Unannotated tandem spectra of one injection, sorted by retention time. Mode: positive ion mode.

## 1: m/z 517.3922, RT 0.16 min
197.0116 19
198.9902 17
213.0061 42
214.0074 4
214.9857 51
215.9851 5
229.0009 100
230.0025 17
230.9799 8
232.9961 15
247.0114 15
248.9900 4
299.0614 4
517.3922 53

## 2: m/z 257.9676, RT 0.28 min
55.0550 3
57.0706 9
71.0861 4
81.0705 4
84.9601 6
140.0677 5
200.9180 5
208.8828 4
234.9511 100
235.9513 10
236.9483 5
252.9623 5
256.2626 12
257.9669 12

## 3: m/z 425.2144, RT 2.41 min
95.0857 6
162.1358 4
166.0637 4
191.0161 4
425.2109 100

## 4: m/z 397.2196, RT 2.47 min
57.0708 1
61.9723 1
69.0702 2
81.0703 2
85.1015 1
93.0703 3
95.0856 1
111.0805 3
397.2187 100

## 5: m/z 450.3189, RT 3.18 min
67.0547 3
69.0802 2
118.1272 2
163.9240 3
191.1694 2
320.3691 2
360.3231 8
361.3267 4
450.3187 100

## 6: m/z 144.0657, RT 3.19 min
62.9297 37
80.9404 1
103.9557 17
121.9661 100
122.9697 1
131.9616 2

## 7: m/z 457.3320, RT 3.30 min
52.0377 3
69.0706 7
95.0859 5
133.9203 3
184.8882 3
185.8904 4
401.1300 4
427.2525 5
443.7312 4
457.3338 100

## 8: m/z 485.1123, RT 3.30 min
69.7051 3
485.1117 100

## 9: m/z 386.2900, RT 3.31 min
153.0031 21
155.0187 24
171.0136 100
172.0140 9
178.0343 4
184.0731 7
194.0294 12
251.1482 6
264.2673 4
267.1437 15
274.1634 5
363.2740 25
364.2753 7
386.2914 4

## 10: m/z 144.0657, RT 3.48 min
62.9297 37
80.9402 1
103.9558 17
121.9662 100
122.9696 1
131.9618 2

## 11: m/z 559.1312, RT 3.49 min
73.0473 1
91.0578 3
114.0732 1
223.0629 1
225.0418 1
227.0397 1
228.0415 1
357.0670 2
559.1301 100

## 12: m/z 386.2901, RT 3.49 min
153.0032 24
155.0188 24
171.0136 100
172.0132 10
178.0349 5
184.0730 9
194.0298 16
249.1332 4
251.1482 9
264.2679 6
267.1439 17
274.1645 5
363.2733 27
364.2757 7

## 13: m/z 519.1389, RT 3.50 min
73.0473 42
91.0577 59
114.0735 16
149.0447 34
167.0552 52
225.0425 15
266.9986 18
281.0503 18
283.0292 20
299.0608 100
300.0611 23
344.9758 23
359.0266 8
415.0365 15

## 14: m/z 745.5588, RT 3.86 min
57.0706 4
70.9883 5
169.0495 4
184.0739 5
241.0711 9
242.0746 3
297.0580 4
409.1835 21
521.3069 29
522.3098 4
523.3194 9
633.4326 5
635.4502 4
745.5549 100

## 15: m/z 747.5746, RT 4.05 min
57.0705 4
184.0728 8
231.9574 3
269.1295 3
294.0839 3
408.4366 3
409.1819 5
411.1943 4
523.3212 12
635.4438 6
636.4489 4
745.5574 6
747.5726 100

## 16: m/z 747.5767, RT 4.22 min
57.0706 8
71.0859 9
81.0704 5
85.0766 6
86.0965 7
184.0732 17
326.3893 5
327.0750 7
409.1851 5
523.3256 6
635.4539 8
705.5010 6
745.5561 7
747.5692 100

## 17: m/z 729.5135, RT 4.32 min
69.0705 5
118.8402 5
119.0858 5
184.0727 5
256.7246 5
515.3654 5
571.2459 6
630.4504 5
727.4858 18
729.5092 100

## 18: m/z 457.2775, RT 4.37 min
57.0708 4
63.9546 4
64.9288 4
146.9805 5
150.8065 4
176.1374 4
250.1026 5
258.9700 5
457.2767 100

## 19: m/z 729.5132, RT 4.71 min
84.8921 6
85.0766 6
168.0952 6
256.3223 6
386.0764 5
434.9300 5
729.5087 100

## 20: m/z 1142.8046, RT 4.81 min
229.0018 4
322.1784 6
340.1901 4
350.1747 5
368.1854 9
396.1798 4
414.1901 4
517.3947 2
686.3867 4
798.5115 7
910.6401 6
911.6432 3
1140.7822 5
1142.8031 100

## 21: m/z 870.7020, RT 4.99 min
133.0643 21
161.0593 55
175.0751 48
193.0849 21
203.0699 46
205.0857 15
221.0803 54
223.0954 19
249.0752 57
267.0857 21
277.0697 20
295.0809 50
313.0908 100
369.1531 57

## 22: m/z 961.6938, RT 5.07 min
70.9696 8
70.9730 3
71.0860 4
201.0907 5
205.0856 4
229.0855 11
247.0952 26
275.0906 10
293.1005 12
321.0961 3
339.1066 4
855.7229 3
959.6631 5
961.6905 100

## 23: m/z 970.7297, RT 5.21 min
69.9342 12
504.2228 7
522.2287 2
560.2818 2
616.3466 7
634.3589 14
635.3615 3
672.4113 4
728.4675 2
746.4793 14
747.4861 7
858.6053 9
968.7238 8
970.7285 100

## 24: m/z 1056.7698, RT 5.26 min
73.0476 3
91.0578 8
239.0947 3
296.1651 8
299.0614 2
324.1596 3
342.1708 8
586.2936 2
660.3727 8
772.4988 6
884.6199 6
1008.4149 2
1054.7585 2
1056.7689 100

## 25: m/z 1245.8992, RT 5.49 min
364.8583 1
422.7982 1
435.9662 1
495.3572 1
518.3922 1
534.8984 1
595.3701 1
831.6927 1
1245.8976 100

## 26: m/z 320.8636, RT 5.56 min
64.9780 3
90.9769 3
91.0546 5
184.8888 100
185.8888 11
213.1130 3
252.8758 24
253.8766 3
278.1395 3
297.0513 3
319.0577 3
319.1366 2
319.1658 43
319.2247 2

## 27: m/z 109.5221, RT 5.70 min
72.9376 5
74.9980 1
77.9992 12
78.9993 1
85.0071 3
86.0065 6
87.0044 100
88.0046 69
96.0097 14
97.0098 36
98.0134 1
99.0136 2
106.0149 1

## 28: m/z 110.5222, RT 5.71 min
72.9377 4
74.9980 1
77.9991 15
78.9996 4
86.0069 5
87.0044 100
88.0046 74
89.0022 30
96.0094 9
97.0098 37
98.0075 16
98.0138 5
99.0136 2
106.0151 2

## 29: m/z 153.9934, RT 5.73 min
71.9408 13
72.9376 80
88.0046 36
89.0023 25
90.9479 12
97.0098 19
98.0074 12
111.0204 16
112.0181 15
112.9668 10
113.9638 100
115.9641 15
117.9596 10
131.9742 20

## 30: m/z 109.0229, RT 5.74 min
72.9377 1
74.9980 1
77.9993 13
86.0067 5
87.0044 100
88.0046 23
96.0096 11
97.0098 12
98.0138 4
99.0131 2

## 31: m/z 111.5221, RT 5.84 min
70.0292 2
72.9376 4
77.9991 12
87.0044 100
88.0046 43
89.0023 15
90.0010 1
96.0096 14
97.0098 33
98.0075 8
99.0064 1
99.0128 1
110.0201 4

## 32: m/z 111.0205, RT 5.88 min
72.9378 3
77.9992 13
86.0067 1
87.0044 100
88.0046 32
89.0023 14
90.9480 1
96.0096 12
97.0098 14
98.0076 6

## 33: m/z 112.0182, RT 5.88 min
70.0293 13
72.9375 13
77.9991 13
78.9992 4
87.0044 100
88.0045 94
89.0022 40
90.0011 3
90.9483 3
91.0015 7
96.0091 13
97.0098 51
98.0074 19
99.0132 3

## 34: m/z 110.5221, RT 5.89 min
72.9376 3
77.9992 11
86.0068 4
87.0044 100
88.0046 29
89.0023 11
90.9479 2
96.0095 12
97.0098 17
98.0074 5
98.0135 2
99.0139 1

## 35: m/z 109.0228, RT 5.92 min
72.9376 3
77.9992 13
86.0068 5
87.0044 100
88.0045 10
90.9480 2
96.0096 12
97.0098 5
99.0132 2

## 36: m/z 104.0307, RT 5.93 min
56.9655 100
58.0658 2
58.9617 1
60.0450 1
60.9582 6
70.0131 12
70.0570 1
70.9830 3
79.0184 48
85.0291 2
86.9266 1
88.0235 23
90.0202 2
102.0918 2

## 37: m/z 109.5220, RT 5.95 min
68.9939 1
72.9375 3
77.9992 11
86.0068 6
87.0044 100
88.0046 22
90.9480 2
96.0096 12
97.0098 12
99.0137 2

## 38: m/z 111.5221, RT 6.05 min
70.0292 2
72.9375 3
77.9992 13
87.0044 100
88.0045 9
89.0024 2
90.9481 2
96.0096 13
97.0098 6
98.0074 2
99.0138 2
108.9581 1
110.0202 1

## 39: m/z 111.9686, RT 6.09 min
72.9376 9
77.9992 12
87.0044 100
88.0045 13
89.0021 4
90.9480 5
96.0096 15
97.0098 5
98.0075 3
99.0129 2
108.9584 1
110.0204 2

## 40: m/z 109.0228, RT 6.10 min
72.9377 3
77.9992 12
86.0067 6
87.0044 100
88.0044 3
90.9477 2
96.0096 11
99.0138 1

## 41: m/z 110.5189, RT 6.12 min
72.9376 3
77.9991 12
86.0068 6
87.0044 100
88.0044 7
89.0021 3
90.9480 2
96.0096 12
97.0098 2
98.0075 1
99.0140 1

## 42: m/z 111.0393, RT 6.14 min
72.9376 4
77.9992 13
86.0066 2
87.0044 100
88.0045 6
89.0021 3
90.9480 2
96.0096 13
97.0097 3
99.0137 1

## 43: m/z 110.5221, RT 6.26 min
70.0297 2
70.9424 1
72.9376 3
77.9992 12
86.0068 7
87.0044 100
88.0046 9
89.0024 4
90.9482 2
96.0096 15
97.0097 6
98.0075 2
99.0137 2

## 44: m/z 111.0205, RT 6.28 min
72.9377 3
77.9992 13
86.0068 2
87.0044 100
88.0045 12
89.0025 3
90.9480 2
96.0096 12
97.0098 6
98.0074 3

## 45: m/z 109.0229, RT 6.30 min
72.9377 3
77.0015 1
77.9992 12
86.0068 6
87.0044 100
88.0045 4
90.9481 2
95.0120 1
96.0096 14
97.0100 2

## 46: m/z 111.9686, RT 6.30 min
70.0293 4
72.9376 12
77.9992 12
87.0044 100
88.0045 22
89.0024 8
90.9480 5
96.0094 13
97.0098 12
98.0075 3

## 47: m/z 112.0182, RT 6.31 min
70.0292 9
70.9424 2
72.9376 23
77.9991 12
87.0044 100
88.0046 32
89.0023 19
90.0011 2
90.9480 6
96.0093 15
97.0099 17
98.0074 8
99.0137 2
108.9584 2

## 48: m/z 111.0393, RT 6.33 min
70.0292 2
72.9376 2
77.9992 12
86.0069 3
87.0044 100
88.0045 15
89.0023 5
90.9481 2
96.0095 14
97.0098 9
98.0077 3

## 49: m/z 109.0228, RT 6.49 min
56.9655 1
67.0548 1
72.9375 3
77.9992 11
86.0067 5
87.0044 100
88.0045 7
90.9481 1
96.0096 13
97.0098 5

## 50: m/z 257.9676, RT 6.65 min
56.9654 4
57.0705 7
69.0704 4
71.0861 3
81.0704 4
84.9599 7
95.0859 5
140.0684 7
234.9511 100
235.9494 8
236.9486 5
252.9622 5
256.2628 17
257.9670 12

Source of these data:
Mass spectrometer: Q Exactive Plus
Preparation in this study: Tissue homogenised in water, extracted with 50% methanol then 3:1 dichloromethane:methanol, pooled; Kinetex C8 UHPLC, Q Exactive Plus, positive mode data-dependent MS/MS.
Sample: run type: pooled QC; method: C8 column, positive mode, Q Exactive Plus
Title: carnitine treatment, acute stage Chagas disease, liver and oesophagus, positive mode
